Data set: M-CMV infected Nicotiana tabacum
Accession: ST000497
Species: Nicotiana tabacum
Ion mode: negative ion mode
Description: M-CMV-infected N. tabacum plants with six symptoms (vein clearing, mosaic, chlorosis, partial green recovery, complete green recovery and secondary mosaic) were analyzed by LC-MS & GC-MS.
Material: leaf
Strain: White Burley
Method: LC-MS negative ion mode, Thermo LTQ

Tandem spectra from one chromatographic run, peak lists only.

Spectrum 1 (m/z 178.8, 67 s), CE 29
88.8 Th, 3
134.7 Th, 100
142.9 Th, 6
160.9 Th, 13

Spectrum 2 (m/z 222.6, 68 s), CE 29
162.8 Th, 3
178.7 Th, 100
205.0 Th, 6
208.9 Th, 4
222.8 Th, 14

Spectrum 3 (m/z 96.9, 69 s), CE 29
52.6 Th, 3
96.7 Th, 100

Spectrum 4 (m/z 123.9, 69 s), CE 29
61.6 Th, 100
79.6 Th, 88
93.0 Th, 3
103.8 Th, 5
104.8 Th, 16
105.9 Th, 4
123.8 Th, 22

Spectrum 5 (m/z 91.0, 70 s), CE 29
90.0 Th, 12
90.9 Th, 100

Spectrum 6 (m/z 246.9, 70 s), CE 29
160.9 Th, 34
203.1 Th, 100

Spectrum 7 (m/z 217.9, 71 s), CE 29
120.8 Th, 100

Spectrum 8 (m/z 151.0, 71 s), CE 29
99.9 Th, 7
106.9 Th, 4
121.9 Th, 3
132.9 Th, 100
133.9 Th, 7
150.9 Th, 54

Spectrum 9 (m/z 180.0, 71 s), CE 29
92.9 Th, 11
118.9 Th, 13
134.9 Th, 6
135.9 Th, 12
160.9 Th, 5
162.9 Th, 100
163.9 Th, 8
179.9 Th, 35

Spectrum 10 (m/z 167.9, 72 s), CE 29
123.9 Th, 100
147.8 Th, 68

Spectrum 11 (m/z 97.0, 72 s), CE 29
52.7 Th, 3
96.6 Th, 100

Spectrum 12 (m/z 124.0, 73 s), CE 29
61.6 Th, 100
79.6 Th, 85
103.8 Th, 6
104.9 Th, 9
124.0 Th, 24

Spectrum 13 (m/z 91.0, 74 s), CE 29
71.0 Th, 1
76.0 Th, 1
76.9 Th, 1
90.8 Th, 100

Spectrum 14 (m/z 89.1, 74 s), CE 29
70.9 Th, 1
88.7 Th, 100

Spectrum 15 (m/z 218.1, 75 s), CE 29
120.8 Th, 100

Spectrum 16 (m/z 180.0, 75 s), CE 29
92.9 Th, 12
118.8 Th, 14
134.8 Th, 15
135.9 Th, 14
161.0 Th, 8
162.2 Th, 7
162.9 Th, 100
164.0 Th, 8
180.0 Th, 35

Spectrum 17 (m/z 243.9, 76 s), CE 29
95.8 Th, 39
108.9 Th, 5
109.9 Th, 8
117.9 Th, 64
162.0 Th, 7
163.9 Th, 53
182.0 Th, 5
198.0 Th, 10
225.9 Th, 100
226.8 Th, 14

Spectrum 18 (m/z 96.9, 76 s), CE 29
52.7 Th, 3
96.8 Th, 100

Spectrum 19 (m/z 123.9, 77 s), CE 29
61.2 Th, 7
61.8 Th, 100
79.6 Th, 79
103.9 Th, 4
104.8 Th, 6
123.8 Th, 29

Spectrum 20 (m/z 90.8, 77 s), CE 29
89.9 Th, 17
90.7 Th, 100

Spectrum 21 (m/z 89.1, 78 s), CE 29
88.0 Th, 21
88.8 Th, 100

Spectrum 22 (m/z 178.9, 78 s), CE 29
88.8 Th, 6
118.8 Th, 8
134.8 Th, 100
143.0 Th, 10
160.8 Th, 19
162.7 Th, 6

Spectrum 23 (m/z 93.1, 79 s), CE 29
73.0 Th, 1
92.7 Th, 100

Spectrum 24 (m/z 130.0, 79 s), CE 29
128.9 Th, 4
129.9 Th, 100

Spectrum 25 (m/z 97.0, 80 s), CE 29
52.7 Th, 3
96.8 Th, 100

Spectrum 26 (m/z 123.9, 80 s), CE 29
61.7 Th, 100
79.1 Th, 29
79.9 Th, 49
103.8 Th, 6
104.8 Th, 8
105.9 Th, 3
123.7 Th, 25

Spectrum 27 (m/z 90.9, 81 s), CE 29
59.0 Th, 1
76.1 Th, 1
76.9 Th, 1
90.8 Th, 100

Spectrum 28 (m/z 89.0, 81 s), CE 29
58.9 Th, 1
88.8 Th, 100

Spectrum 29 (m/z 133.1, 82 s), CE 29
131.9 Th, 1
132.9 Th, 100

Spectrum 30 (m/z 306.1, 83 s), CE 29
133.1 Th, 7
189.0 Th, 23
190.1 Th, 100
261.0 Th, 9
262.1 Th, 5
263.0 Th, 6
281.0 Th, 37
287.0 Th, 32
288.2 Th, 7
306.0 Th, 5

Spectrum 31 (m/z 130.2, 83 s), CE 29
129.9 Th, 100

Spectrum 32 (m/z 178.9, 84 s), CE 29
88.8 Th, 8
118.8 Th, 7
130.8 Th, 4
132.8 Th, 100
134.8 Th, 50
143.0 Th, 12
148.8 Th, 4
160.9 Th, 21

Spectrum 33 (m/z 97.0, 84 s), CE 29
52.7 Th, 3
96.8 Th, 100

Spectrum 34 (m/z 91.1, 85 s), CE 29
75.9 Th, 1
90.9 Th, 100

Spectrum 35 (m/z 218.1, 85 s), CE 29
87.7 Th, 100
145.9 Th, 7

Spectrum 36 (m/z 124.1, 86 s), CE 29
61.7 Th, 100
79.5 Th, 76
103.8 Th, 4
104.9 Th, 9
123.9 Th, 23

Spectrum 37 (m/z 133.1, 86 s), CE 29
132.0 Th, 1
132.9 Th, 100

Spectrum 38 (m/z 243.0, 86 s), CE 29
96.8 Th, 7
162.9 Th, 94
164.0 Th, 7
170.9 Th, 100
172.0 Th, 6
199.9 Th, 9

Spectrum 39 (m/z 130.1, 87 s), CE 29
128.9 Th, 5
129.9 Th, 100

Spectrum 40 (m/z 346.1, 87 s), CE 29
210.9 Th, 100
211.9 Th, 7

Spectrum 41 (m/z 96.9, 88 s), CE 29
52.7 Th, 2
96.7 Th, 100

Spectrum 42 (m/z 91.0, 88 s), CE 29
71.9 Th, 1
90.7 Th, 100

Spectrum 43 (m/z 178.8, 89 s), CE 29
88.8 Th, 17
112.8 Th, 4
118.9 Th, 12
130.8 Th, 5
133.0 Th, 54
134.6 Th, 100
142.9 Th, 18
149.0 Th, 4
160.8 Th, 43
179.0 Th, 5

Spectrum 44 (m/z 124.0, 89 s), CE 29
61.6 Th, 100
78.8 Th, 3
79.7 Th, 62
91.9 Th, 3
103.8 Th, 5
104.9 Th, 10
123.9 Th, 19

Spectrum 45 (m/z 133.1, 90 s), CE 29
132.9 Th, 100

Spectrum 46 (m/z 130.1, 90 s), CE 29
68.0 Th, 1
82.9 Th, 1
85.9 Th, 1
86.9 Th, 1
100.9 Th, 1
117.0 Th, 1
129.8 Th, 100

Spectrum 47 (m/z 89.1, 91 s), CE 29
70.9 Th, 100
76.0 Th, 10

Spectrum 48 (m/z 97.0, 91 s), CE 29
52.7 Th, 3
96.8 Th, 100

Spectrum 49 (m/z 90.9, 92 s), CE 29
89.9 Th, 16
90.9 Th, 100

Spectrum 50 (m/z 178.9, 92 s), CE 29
88.9 Th, 18
112.9 Th, 5
118.9 Th, 12
130.8 Th, 7
133.0 Th, 39
134.8 Th, 100
142.9 Th, 22
148.8 Th, 4
160.8 Th, 38

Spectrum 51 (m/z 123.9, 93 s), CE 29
61.7 Th, 100
79.6 Th, 77
103.8 Th, 5
104.9 Th, 8
123.9 Th, 20

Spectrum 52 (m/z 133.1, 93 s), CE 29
132.8 Th, 100

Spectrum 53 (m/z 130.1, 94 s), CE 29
112.9 Th, 1
129.9 Th, 100

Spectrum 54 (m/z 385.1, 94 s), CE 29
222.9 Th, 100

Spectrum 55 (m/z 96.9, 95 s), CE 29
52.6 Th, 3
96.7 Th, 100

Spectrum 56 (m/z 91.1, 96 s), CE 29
61.1 Th, 1
73.0 Th, 1
76.9 Th, 1
90.7 Th, 100

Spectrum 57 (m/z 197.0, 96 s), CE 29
61.7 Th, 100

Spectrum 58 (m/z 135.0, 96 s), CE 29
133.9 Th, 100
134.9 Th, 6

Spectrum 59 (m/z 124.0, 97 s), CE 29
61.8 Th, 100
79.0 Th, 11
79.7 Th, 71
91.8 Th, 3
103.9 Th, 3
104.9 Th, 11
123.9 Th, 25

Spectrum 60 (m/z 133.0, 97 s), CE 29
114.9 Th, 1
132.9 Th, 100
